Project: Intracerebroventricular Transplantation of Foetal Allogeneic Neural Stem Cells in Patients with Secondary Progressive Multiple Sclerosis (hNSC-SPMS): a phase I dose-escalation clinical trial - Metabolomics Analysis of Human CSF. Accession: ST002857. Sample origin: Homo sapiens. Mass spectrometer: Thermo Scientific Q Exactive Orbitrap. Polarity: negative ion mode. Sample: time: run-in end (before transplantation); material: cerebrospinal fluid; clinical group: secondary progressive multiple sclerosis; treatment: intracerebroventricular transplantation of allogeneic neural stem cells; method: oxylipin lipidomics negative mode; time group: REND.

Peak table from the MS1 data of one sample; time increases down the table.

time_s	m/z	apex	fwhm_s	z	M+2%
154	345.1346	1.9e4	4	-	-
155	417.2133	4.0e4	7	-	-
156	178.9770	9.6e4	72	-	-
156	152.9776	5.2e4	71	-	-
156	221.9829	2.1e4	69	-	-
156	216.9662	2.0e4	82	-	-
157	303.9889	1.2e5	72	-	-
157	487.2551	5.4e4	5	-	-
157	251.1763	2.1e4	2	-	-
157	152.0343	6.9e4	3	-	-
157	125.8720	2.0e4	41	-	-
158	232.9884	2.6e4	72	-	-
158	425.1175	2.5e4	2	-	-
159	435.1461	1.2e5	2	1	-
159	271.1554	5.7e4	9	-	-
159	287.0447	2.5e5	2	-	-
159	242.0378	1.9e5	2	1	-
159	211.0460	1.8e5	2	-	-
159	243.0358	1.5e5	2	-	-
159	168.9986	1.0e5	2	-	-
159	151.9875	4.6e4	2	-	-
159	411.2390	4.1e4	6	-	-
159	152.9846	3.7e4	2	-	-
159	343.9621	3.5e4	3	-	-
159	288.0436	3.2e4	2	-	-
159	152.9672	3.2e4	2	-	-
159	277.0159	3.1e4	2	-	-
159	385.9618	2.7e4	2	-	-
159	340.9640	2.3e4	2	-	-
159	289.0415	2.3e4	2	-	-
159	213.0253	2.2e4	2	-	-
159	212.0452	2.1e4	2	-	-
160	269.2125	1.1e5	150	-	-
160	371.1900	5.4e4	2	-	-
160	730.1798	5.3e4	143	-	-
161	241.1445	4.8e4	17	-	-
161	223.3754	2.3e4	2	-	-
161	403.1401	4.1e4	2	-	-
162	197.1177	2.6e4	34	-	-
162	104.9266	1.9e4	60	-	-
162	415.1977	4.2e4	3	-	-
162	355.1766	3.0e4	4	-	-
162	239.9493	2.0e4	56	-	-
163	243.0696	1.6e5	2	-	-
163	333.2075	2.0e4	2	-	-
163	118.9256	5.6e4	2	-	-
163	339.1816	2.6e4	3	-	-
164	237.1108	2.1e4	8	-	-
164	195.0843	2.4e4	2	-	-
165	206.9723	3.2e4	70	-	-
165	369.1743	1.6e5	3	1	-
165	215.1285	1.4e5	9	1	-
165	303.1816	2.1e4	2	-	-
165	171.0192	3.4e4	150	-	-
166	245.0830	3.2e4	2	-	-
166	208.0612	2.0e4	10	-	-
166	453.2111	2.0e4	7	-	-
166	431.2288	1.0e5	7	1	-
166	127.0388	2.8e4	5	-	-
168	310.1638	2.0e5	3	1	-
168	264.1583	8.9e4	3	-	-
168	300.1349	5.6e4	3	-	-
168	225.1494	3.6e4	4	-	-
169	118.9256	5.6e4	3	-	-
169	237.0438	2.6e4	3	-	-
169	514.2846	1.1e5	2	1	-
169	775.6803	2.6e4	2	-	-
170	114.9350	2.2e4	66	-	-
170	353.1609	2.2e4	2	-	-
170	226.9867	5.3e4	6	-	-
170	179.9356	2.0e4	60	-	-
170	166.0499	4.0e4	8	-	-
170	200.8584	2.1e4	78	-	-
171	353.0139	3.6e4	2	-	-
171	300.0256	1.4e5	2	-	-
171	301.0234	1.0e5	3	-	-
171	225.0073	1.0e5	4	-	-
171	345.0322	4.6e4	2	-	-
171	367.0139	4.0e4	2	-	-
172	510.2536	2.0e4	7	-	-
173	118.9256	5.4e4	4	-	-
173	181.8968	2.3e4	61	-	-
174	197.1541	2.1e4	4	-	-
174	251.0961	3.3e4	7	-	-
174	437.1617	3.5e4	2	-	-
174	254.6231	2.3e4	7	-	-
174	269.1510	2.1e4	86	-	-
174	301.1661	2.0e4	21	-	-
175	238.0775	2.0e4	41	-	-
176	249.9781	1.8e5	70	-	-
176	223.3754	2.2e4	6	-	-
177	118.9256	6.2e4	6	-	-
177	137.0234	3.0e4	20	-	-
177	371.1900	1.3e5	3	1	-
178	178.9483	2.5e4	88	-	-
179	304.0399	3.0e4	4	-	-
179	273.1710	6.3e4	13	-	-
179	269.1397	2.2e4	5	-	-
179	173.1175	1.1e5	23	-	-
180	448.3072	1.0e5	3	1	-
